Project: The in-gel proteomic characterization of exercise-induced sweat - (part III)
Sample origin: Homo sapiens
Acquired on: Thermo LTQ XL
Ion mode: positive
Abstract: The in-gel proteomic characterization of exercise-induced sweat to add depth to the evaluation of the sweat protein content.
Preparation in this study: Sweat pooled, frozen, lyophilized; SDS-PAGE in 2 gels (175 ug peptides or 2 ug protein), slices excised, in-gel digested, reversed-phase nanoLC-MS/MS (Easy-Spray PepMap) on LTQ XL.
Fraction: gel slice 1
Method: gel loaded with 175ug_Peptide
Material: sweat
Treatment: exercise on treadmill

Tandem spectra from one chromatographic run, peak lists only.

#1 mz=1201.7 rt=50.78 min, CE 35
[1184.6,39|1183.8,100|1182.9,19|1171.7,12|1170.0,16|1166.8,18|1165.5,17|1157.7,42|1154.1,12|1141.4,27|1129.9,13|1045.7,23|1044.7,22|1043.1,12|951.8,18|932.8,15|845.4,17|758.4,12]

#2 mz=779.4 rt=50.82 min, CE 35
[762.4,69|761.1,100|759.1,12|758.3,7|751.6,17|744.5,12|743.8,10|742.9,12|734.5,10|733.6,9|719.2,8|666.4,26|664.5,44|647.4,7|551.3,18|534.3,7|480.2,13|437.3,11]

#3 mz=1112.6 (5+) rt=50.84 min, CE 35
[1437.6,30|1343.1,28|1281.7,70|1259.4,26|1253.2,29|1225.0,100|1201.3,27|1196.6,44|1171.3,79|1143.0,27|1095.6,36|1094.7,39|1094.0,34|1065.2,28|1053.7,53|1045.9,26|959.0,28|953.2,25]

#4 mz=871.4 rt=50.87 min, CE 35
[861.8,11|853.8,59|852.9,77|850.5,8|841.6,11|840.4,13|835.7,11|834.8,17|825.1,11|813.9,7|756.9,12|743.6,11|742.9,7|725.4,100|707.3,9|697.4,19|626.2,42|383.3,9]

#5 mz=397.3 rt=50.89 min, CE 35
[397.0,7|380.1,12|379.1,100|378.2,20|377.0,11|369.2,54|368.5,14|361.1,7|355.7,12|354.0,6|353.1,12|352.1,6|335.2,5|326.1,8|298.2,6|284.2,50|283.5,10|266.2,4]

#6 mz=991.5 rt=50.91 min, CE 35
[974.6,67|973.6,100|972.7,94|971.3,12|963.6,36|962.8,16|961.5,14|956.5,13|955.0,37|946.6,24|937.5,14|927.7,14|905.5,11|892.5,14|878.4,100|877.0,28|871.4,16|777.7,14]

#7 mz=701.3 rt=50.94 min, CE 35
[684.3,60|683.2,100|682.5,37|681.1,19|673.6,21|672.6,13|666.3,19|665.0,42|657.3,10|656.4,12|654.8,20|641.0,10|607.0,14|586.6,16|514.3,11|409.3,82|392.3,23|293.1,10]

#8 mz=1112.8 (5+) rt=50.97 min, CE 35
[1438.6,26|1343.5,42|1288.9,28|1282.2,30|1251.0,27|1225.1,100|1220.7,41|1201.5,38|1196.2,26|1171.2,38|1166.8,28|1094.7,60|1066.4,27|1053.2,41|1045.6,31|959.3,27|958.7,33|932.5,20]

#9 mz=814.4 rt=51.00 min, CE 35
[797.5,45|796.6,75|795.8,100|795.2,22|793.9,27|786.1,11|779.5,24|777.9,33|770.6,14|769.5,15|767.7,16|755.1,12|754.4,19|752.1,14|701.0,13|699.9,20|409.2,26|392.3,13]

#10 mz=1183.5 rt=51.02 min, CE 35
[1168.2,12|1166.3,14|1165.5,100|1164.6,74|1163.3,13|1156.1,15|1146.8,16|1144.9,12|1142.1,24|1139.1,15|1111.5,16|1101.6,28|1068.8,12|961.6,66|814.4,59|701.3,51|538.2,35|409.2,18]

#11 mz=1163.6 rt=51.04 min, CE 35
[1148.8,12|1146.5,16|1145.8,53|1145.0,100|1143.0,12|1136.8,18|1132.9,17|1117.8,15|1099.5,13|1091.0,9|1035.5,9|1028.0,13|930.4,13|912.1,11|801.4,14|783.3,22|724.7,11|609.4,18]

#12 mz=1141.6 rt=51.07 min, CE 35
[1123.9,61|1123.1,100|1122.3,31|1105.5,41|1101.1,15|1098.9,12|1097.9,13|1068.8,11|1059.1,16|1049.5,13|1033.2,11|995.4,31|994.4,29|978.6,12|865.3,14|848.4,10|831.5,10|413.3,11]

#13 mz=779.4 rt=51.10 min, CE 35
[762.5,96|761.5,100|760.9,84|760.2,14|759.1,16|751.5,39|744.2,21|743.0,22|734.4,19|733.1,14|719.8,19|666.4,58|664.7,68|648.4,16|647.4,16|551.2,28|534.3,15|480.3,26]

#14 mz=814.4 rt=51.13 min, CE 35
[797.5,35|796.3,100|795.3,35|794.2,15|785.7,7|779.2,10|778.3,14|777.6,20|770.1,8|768.7,9|767.8,11|761.1,6|754.7,20|750.4,8|720.6,9|700.1,20|677.6,7|409.3,16]

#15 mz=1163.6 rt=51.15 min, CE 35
[1146.6,23|1145.6,100|1144.9,36|1143.7,36|1142.4,15|1135.8,19|1127.6,15|1126.7,14|1123.0,14|1118.9,11|1118.1,14|1115.0,15|1102.6,12|1095.5,11|1017.5,15|992.7,10|609.4,16|555.3,15]

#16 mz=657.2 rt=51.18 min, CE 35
[648.7,8|640.0,16|639.1,100|638.3,38|636.9,19|628.5,7|621.2,17|620.3,9|612.9,14|610.7,9|598.0,7|563.3,8|543.0,10|521.2,8|366.1,32|292.0,10|274.1,20|204.0,11]

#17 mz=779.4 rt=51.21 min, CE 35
[762.5,95|761.5,100|760.8,70|758.7,20|751.4,41|744.4,20|742.9,25|734.4,12|733.0,13|666.3,46|665.1,22|664.4,33|647.4,14|642.8,13|591.3,12|551.3,28|534.5,15|480.4,17]

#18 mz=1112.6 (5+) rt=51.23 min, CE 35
[1438.2,78|1343.6,47|1282.3,49|1258.7,40|1253.4,52|1252.6,58|1225.3,100|1224.6,78|1202.2,53|1196.0,62|1192.2,42|1171.5,64|1095.4,63|1094.6,88|1053.8,44|1053.0,59|959.8,41|959.0,77]

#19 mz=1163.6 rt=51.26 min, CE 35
[1146.4,26|1145.6,100|1144.8,100|1142.4,25|1135.4,19|1126.9,25|1119.1,19|1100.9,19|1099.1,16|1090.7,17|1017.7,19|1016.9,30|999.5,15|912.4,25|684.5,21|677.4,19|609.4,19|537.1,18]

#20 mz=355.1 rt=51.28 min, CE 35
[355.0,5|337.9,11|337.0,86|336.3,32|335.0,12|327.2,9|326.5,5|319.2,6|313.9,6|312.9,5|311.0,12|310.1,4|309.1,6|284.8,18|267.1,100|260.9,5|240.1,6|226.0,5]

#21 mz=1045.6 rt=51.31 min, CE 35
[1028.5,41|1027.6,100|1026.8,42|1025.9,8|1025.1,7|1018.0,7|1016.5,7|1015.5,24|1002.5,7|1001.6,11|998.7,11|983.5,10|980.7,7|974.7,8|972.9,8|964.9,8|931.0,12|758.6,10]

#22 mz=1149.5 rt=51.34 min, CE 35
[1132.5,100|1131.6,63|1130.9,25|1122.1,9|1118.1,11|1114.5,40|1107.2,17|1104.5,9|1088.4,10|1034.7,10|961.6,17|957.4,11|814.5,12|723.1,10|610.2,11|567.4,9|453.8,9|409.4,27]

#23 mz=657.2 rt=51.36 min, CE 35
[656.8,15|640.3,7|639.1,100|638.2,20|636.8,17|628.5,9|621.4,8|620.8,15|618.7,8|613.0,15|612.1,7|611.0,17|597.9,8|563.1,12|542.5,7|366.1,30|274.1,11|204.1,10]

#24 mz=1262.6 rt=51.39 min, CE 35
[1245.4,66|1244.6,100|1243.7,52|1240.2,16|1237.6,30|1236.4,15|1234.5,39|1232.0,19|1222.7,17|1219.9,33|1217.3,17|1207.2,15|1202.3,20|1152.4,16|1075.5,15|957.5,15|567.1,15|409.4,22]

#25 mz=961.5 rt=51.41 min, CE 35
[946.3,18|944.6,100|943.8,73|943.0,78|942.2,45|940.7,24|933.8,23|926.7,13|925.6,26|924.8,28|914.7,31|901.0,14|896.3,17|862.7,13|846.7,18|815.0,16|684.5,14|409.3,25]

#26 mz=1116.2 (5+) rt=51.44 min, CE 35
[1257.4,31|1228.9,90|1225.3,37|1208.9,31|1200.6,44|1184.7,33|1166.9,29|1103.3,100|1100.5,30|1099.6,89|1098.3,42|1097.4,43|1084.9,30|1079.7,29|1045.6,34|1043.6,43|932.4,28|836.7,34]

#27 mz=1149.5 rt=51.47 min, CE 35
[1133.4,13|1132.6,100|1131.7,81|1130.8,68|1127.7,13|1122.8,22|1121.9,22|1114.5,34|1104.8,15|1087.5,13|1035.1,26|961.5,31|952.2,13|886.7,14|814.6,12|684.4,15|449.1,16|409.3,19]

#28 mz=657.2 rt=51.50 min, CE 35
[657.0,9|640.1,15|639.0,100|638.3,36|637.1,17|628.2,10|621.0,30|618.9,9|612.8,19|598.0,8|594.8,10|585.0,9|562.9,17|542.9,14|366.2,35|292.0,11|274.1,15|204.0,14]

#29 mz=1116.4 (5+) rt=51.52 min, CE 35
[1447.3,36|1293.9,40|1258.2,63|1257.2,100|1229.3,39|1175.3,44|1167.5,36|1161.8,34|1103.6,64|1103.0,42|1100.5,62|1099.6,90|1098.7,85|1097.6,75|1093.7,49|1084.5,45|1077.0,37|1071.9,41]

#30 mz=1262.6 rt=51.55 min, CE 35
[1246.8,17|1245.6,64|1244.6,100|1243.4,25|1241.6,17|1240.0,19|1234.5,19|1232.1,19|1227.4,25|1226.5,34|1225.7,23|1222.2,17|1216.1,23|1204.9,40|1197.9,18|1167.3,21|854.6,19|684.4,17]

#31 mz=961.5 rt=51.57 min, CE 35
[948.7,21|944.5,100|943.6,99|942.8,92|941.8,33|940.9,19|930.3,17|926.5,21|925.6,33|924.9,31|916.6,16|914.6,17|901.7,17|900.9,20|889.0,15|846.6,22|824.9,26|409.2,23]

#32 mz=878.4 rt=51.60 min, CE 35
[861.4,96|860.6,100|859.9,92|858.4,14|850.4,52|842.7,32|841.8,14|834.0,12|833.3,27|832.0,17|815.4,11|813.6,15|779.4,15|765.4,57|763.5,26|761.3,13|747.4,13|741.6,12]

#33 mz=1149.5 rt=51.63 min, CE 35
[1135.4,19|1134.4,9|1132.5,100|1131.6,42|1130.7,37|1126.8,11|1120.5,9|1118.6,10|1117.8,11|1114.3,36|1112.7,17|1111.3,9|1102.7,15|961.6,14|741.4,8|723.3,11|591.2,10|409.3,15]

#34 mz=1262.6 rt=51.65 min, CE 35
[1245.7,51|1244.7,100|1243.9,96|1240.1,50|1235.0,35|1228.6,46|1226.4,15|1225.1,18|1216.2,15|1176.1,20|1162.4,16|1117.0,14|1115.8,15|1070.7,14|1061.0,15|947.9,14|854.4,14|409.2,24]

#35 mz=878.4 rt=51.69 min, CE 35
[861.5,56|860.3,100|858.9,12|857.8,10|850.4,41|842.3,10|834.6,10|833.6,12|832.8,12|831.9,13|818.9,9|813.4,10|779.6,8|765.5,35|763.7,15|761.3,12|741.8,10|651.4,8]

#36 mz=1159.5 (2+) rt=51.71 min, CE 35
[1721.8,39|1720.9,44|1424.5,18|1423.5,28|1142.4,100|1141.5,78|1139.1,16|1138.0,13|1136.8,29|1135.6,15|1093.6,76|1084.0,17|1058.1,14|1045.9,16|1007.4,16|876.4,14|597.4,14|579.3,19]

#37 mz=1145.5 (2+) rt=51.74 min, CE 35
[1720.9,49|1129.8,21|1127.3,100|1126.7,70|1124.5,31|1118.4,21|1117.3,30|1113.7,25|1111.8,20|1111.0,31|1108.8,46|1098.9,32|1079.0,51|1070.0,45|1030.8,25|1021.7,22|966.1,24|871.8,19]

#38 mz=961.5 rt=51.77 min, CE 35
[944.6,82|943.2,100|942.4,62|941.3,22|933.5,14|932.6,14|928.6,35|926.7,16|926.0,26|924.7,46|916.8,16|914.7,33|907.2,18|901.7,19|872.7,15|846.6,20|824.7,15|535.2,17]

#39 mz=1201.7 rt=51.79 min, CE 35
[1185.7,19|1184.8,100|1183.8,63|1182.2,8|1180.7,15|1172.0,16|1167.7,12|1166.9,22|1166.1,19|1155.5,9|1153.9,12|1149.5,8|1141.5,25|1087.9,8|1045.7,20|940.7,11|845.7,11|612.4,8]

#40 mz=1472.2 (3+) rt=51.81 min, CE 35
[1915.8,63|1898.3,70|1737.4,42|1720.1,92|1716.8,82|1642.9,54|1571.4,48|1453.8,53|1449.3,55|1447.1,47|1444.4,100|1441.7,50|1436.9,52|1429.8,40|1420.4,56|1410.3,41|1407.9,86|1307.4,36]

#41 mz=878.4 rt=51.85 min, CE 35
[861.5,63|860.5,100|859.4,32|858.2,9|850.5,41|849.6,7|843.7,11|841.9,17|834.5,7|833.5,12|832.7,8|818.8,9|813.6,12|779.3,8|765.4,28|764.7,10|763.6,11|761.2,9]

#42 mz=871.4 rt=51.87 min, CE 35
[853.3,100|852.2,29|850.8,17|844.1,7|840.7,9|835.6,15|834.7,13|833.1,16|826.8,10|824.4,11|811.7,8|757.1,9|756.2,8|725.5,72|707.3,13|697.3,12|626.2,30|383.5,9]

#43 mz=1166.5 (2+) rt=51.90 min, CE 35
[1148.4,17|1147.6,16|1140.2,3|1138.7,4|1134.3,3|1131.1,3|1130.4,4|1119.5,4|1102.6,58|1101.5,100|1100.1,3|1085.4,3|1051.7,3]

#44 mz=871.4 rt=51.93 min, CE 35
[860.0,8|853.4,100|852.5,43|850.9,15|849.4,9|835.8,8|834.9,26|830.0,8|827.0,12|825.0,15|811.7,12|807.1,10|757.2,12|743.4,13|734.8,7|725.3,78|697.4,25|626.4,34]

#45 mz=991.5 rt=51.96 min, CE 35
[976.8,11|974.5,67|973.6,100|972.8,53|972.1,36|971.0,26|964.7,14|963.5,44|960.9,15|958.9,13|956.5,13|955.3,19|947.8,12|946.6,23|936.7,14|878.4,94|876.9,28|875.6,13]

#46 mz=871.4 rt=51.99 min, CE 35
[853.3,100|852.2,17|850.9,18|835.8,9|835.0,23|832.9,6|827.0,11|824.9,15|813.5,6|811.5,14|807.9,6|756.8,9|734.8,6|725.3,67|707.4,7|697.4,12|626.3,22|598.3,6]

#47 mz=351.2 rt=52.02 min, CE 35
[350.8,3|334.2,5|333.1,100|332.4,11|331.0,5|323.2,5|310.0,5|307.0,8|305.2,3|271.2,6|265.1,17]

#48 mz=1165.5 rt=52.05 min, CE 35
[1147.4,18|1146.5,10|1129.9,5|1101.5,100]

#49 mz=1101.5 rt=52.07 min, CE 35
[1088.0,15|1084.5,62|1083.5,77|1082.8,100|1081.7,14|1080.5,34|1079.5,28|1067.0,28|1065.0,19|1054.8,31|1038.4,13|1027.2,14|1026.1,12|1003.3,16|986.8,26|968.7,15|961.8,30|913.1,15]

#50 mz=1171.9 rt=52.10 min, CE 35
[1157.3,32|1155.8,47|1154.1,99|1153.3,100|1149.8,68|1149.0,100|1144.4,26|1141.2,41|1138.4,32|1126.7,49|1125.8,23|1124.9,37|1122.5,22|1115.2,33|1107.5,25|1096.8,29|1082.6,27|1032.1,23]

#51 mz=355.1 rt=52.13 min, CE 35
[354.7,10|339.1,4|338.1,12|337.1,70|336.4,27|335.0,9|326.5,8|319.1,6|314.0,9|311.1,7|310.2,3|309.2,8|298.8,3|295.1,4|291.2,4|284.9,14|267.0,100|261.0,4]

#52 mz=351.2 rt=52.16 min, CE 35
[350.8,6|333.9,7|333.1,100|332.5,12|331.0,4|323.1,4|315.0,4|310.1,4|307.1,6|305.2,4|271.1,5|265.2,19]

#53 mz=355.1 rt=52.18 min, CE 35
[354.9,7|339.2,4|338.1,13|337.1,72|336.4,34|335.2,7|327.2,7|326.2,6|319.1,7|314.1,8|311.0,11|309.1,8|293.2,3|291.0,6|284.8,15|270.1,3|267.0,100|260.7,4]

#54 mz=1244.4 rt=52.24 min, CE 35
[1228.5,26|1227.3,55|1226.4,67|1225.5,100|1223.9,38|1220.6,26|1217.9,23|1216.9,48|1208.0,41|1207.4,27|1198.8,24|1197.2,21|1188.5,18|1158.9,17|1148.9,17|1129.5,18|1111.6,26|930.4,17]

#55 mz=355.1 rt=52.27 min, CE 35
[354.9,9|339.2,9|338.2,11|337.0,84|336.2,16|335.2,4|334.5,4|327.1,13|326.2,4|319.1,7|314.0,7|311.0,10|309.2,8|297.2,4|291.0,5|284.7,17|267.0,100|239.1,4]

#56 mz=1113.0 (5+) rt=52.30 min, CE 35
[1438.4,47|1343.9,50|1281.8,72|1253.2,60|1251.2,64|1225.4,51|1224.6,100|1201.9,46|1196.0,69|1172.0,51|1171.3,46|1097.4,48|1095.1,76|1094.3,58|1046.8,49|1045.5,53|1004.2,49|959.2,52]

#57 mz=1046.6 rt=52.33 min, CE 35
[1029.5,13|1028.5,100|1027.6,100|1025.6,22|1015.8,26|1010.5,17|1009.8,16|1008.1,9|1002.4,10|1001.5,30|1000.3,12|995.4,11|988.1,13|983.8,13|982.9,11|974.1,11|931.5,9|758.5,21]

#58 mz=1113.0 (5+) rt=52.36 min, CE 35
[1438.1,51|1332.0,54|1277.5,49|1224.8,52|1196.6,46|1173.9,64|1171.6,59|1096.8,44|1095.1,65|1094.3,76|1053.5,98|1046.6,58|1045.5,61|1004.5,50|959.0,100|951.7,64|932.3,62|878.2,42]

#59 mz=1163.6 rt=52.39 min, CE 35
[1147.9,38|1146.6,38|1145.6,100|1145.0,84|1134.1,33|1132.0,20|1127.8,48|1126.7,21|1119.3,17|1117.4,22|1050.0,18|1049.2,18|1033.4,22|1017.4,32|930.2,27|724.5,17|609.4,33|537.2,17]

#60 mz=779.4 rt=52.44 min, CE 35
[762.4,46|761.1,100|760.0,8|758.9,10|751.5,24|743.1,21|734.6,10|733.0,12|719.7,9|716.3,8|693.9,7|666.3,20|665.1,17|664.4,18|647.2,9|551.4,15|534.3,7|480.3,11]

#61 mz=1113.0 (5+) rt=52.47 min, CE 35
[1437.4,60|1429.0,35|1316.8,37|1225.2,100|1224.3,38|1196.5,91|1171.5,44|1167.1,58|1095.1,51|1094.3,95|1076.4,42|1052.9,38|1050.2,39|1049.4,42|998.4,51|959.1,73|953.2,35|951.9,43]

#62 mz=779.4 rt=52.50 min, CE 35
[762.5,66|761.5,94|760.8,100|759.0,28|751.6,29|750.9,10|744.2,16|742.9,46|735.0,12|734.4,16|720.0,10|719.2,10|666.4,36|664.6,42|663.8,12|642.9,22|551.3,29|480.2,13]

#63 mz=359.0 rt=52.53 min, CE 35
[359.1,8|356.4,4|342.0,13|341.1,100|340.5,62|339.1,8|331.2,5|330.2,7|327.1,4|323.1,17|317.9,13|317.1,6|316.1,6|315.1,10|313.2,9|297.2,5|286.5,5|212.2,6]

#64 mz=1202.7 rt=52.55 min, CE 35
[1185.9,18|1185.3,20|1184.6,68|1183.7,100|1175.0,22|1172.7,47|1171.6,24|1166.8,33|1165.8,29|1157.6,31|1156.6,20|1142.7,31|1141.9,34|1140.7,24|1045.6,28|1027.4,18|940.7,17|826.6,23]

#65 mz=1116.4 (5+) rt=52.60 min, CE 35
[1529.2,16|1314.0,20|1257.8,24|1257.1,19|1103.8,100|1101.8,15|1100.0,93|1098.6,22|1097.7,48|1096.8,20|1095.6,15|1089.1,20|1088.2,23|1079.9,20|1056.8,18|1052.4,18|1001.1,16|951.2,19]

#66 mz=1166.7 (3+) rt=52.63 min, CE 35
[1553.8,10|1498.6,9|1433.3,10|1148.5,38|1147.6,31|1139.6,10|1138.9,50|1131.1,13|1130.3,10|1122.5,12|1119.8,25|1102.6,100|1053.5,13|1051.9,13|1050.0,10|1029.7,10|951.1,14|787.8,12]

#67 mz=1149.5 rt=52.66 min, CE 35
[1135.5,18|1132.7,62|1131.5,100|1130.5,33|1128.8,47|1116.8,12|1114.7,21|1113.0,18|1110.8,25|1106.0,15|1104.8,18|1013.1,20|983.8,19|883.0,14|874.6,12|701.5,12|696.0,17|409.3,29]

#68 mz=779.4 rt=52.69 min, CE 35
[762.6,35|761.9,52|761.0,100|760.4,23|758.7,18|751.4,27|744.2,13|743.0,23|741.0,14|734.4,18|733.2,18|666.5,22|665.6,17|664.4,40|647.3,13|551.3,17|534.2,12|480.0,15]

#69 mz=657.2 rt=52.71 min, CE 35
[640.2,10|639.1,100|638.2,33|636.9,16|628.6,10|621.1,24|620.4,10|613.1,9|610.7,10|599.4,8|597.4,8|563.2,8|543.0,14|521.0,8|365.8,14|291.8,9|274.1,8|203.9,8]

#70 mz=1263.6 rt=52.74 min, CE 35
[1246.6,23|1245.7,99|1244.8,100|1243.0,14|1236.1,15|1229.2,23|1226.7,27|1220.7,16|1217.5,14|1198.8,40|1188.2,15|1174.5,20|1004.7,14|933.2,17|925.5,14|854.4,13|723.3,15|409.5,20]

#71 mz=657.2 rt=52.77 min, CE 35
[640.2,12|639.1,100|638.4,50|636.8,27|620.9,35|620.3,10|618.9,8|613.1,20|610.8,23|601.4,7|597.9,10|563.4,10|542.9,18|511.3,8|366.3,24|365.6,9|291.8,12|274.2,20]

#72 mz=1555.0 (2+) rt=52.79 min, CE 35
[1969.1,52|1885.2,29|1852.6,40|1817.7,32|1557.0,31|1536.6,100|1533.8,39|1525.0,61|1523.9,24|1521.1,51|1518.7,25|1517.8,19|1495.0,41|1488.9,84|1487.7,41|1325.0,18|867.0,19|711.1,32]

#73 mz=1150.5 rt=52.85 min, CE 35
[1133.5,59|1132.6,100|1131.6,85|1129.7,20|1123.9,23|1123.0,16|1122.2,14|1120.7,10|1115.6,14|1114.5,35|1106.5,17|1082.5,10|1060.5,13|814.1,11|684.4,12|568.4,10|418.3,15|409.2,19]

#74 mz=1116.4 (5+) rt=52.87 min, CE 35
[1445.5,22|1343.8,22|1285.6,24|1266.2,42|1229.2,24|1220.6,26|1167.0,24|1146.8,28|1103.2,30|1100.0,100|1098.9,27|1097.7,89|1093.5,26|1090.3,24|1079.4,34|1078.0,22|989.9,23|964.2,23]
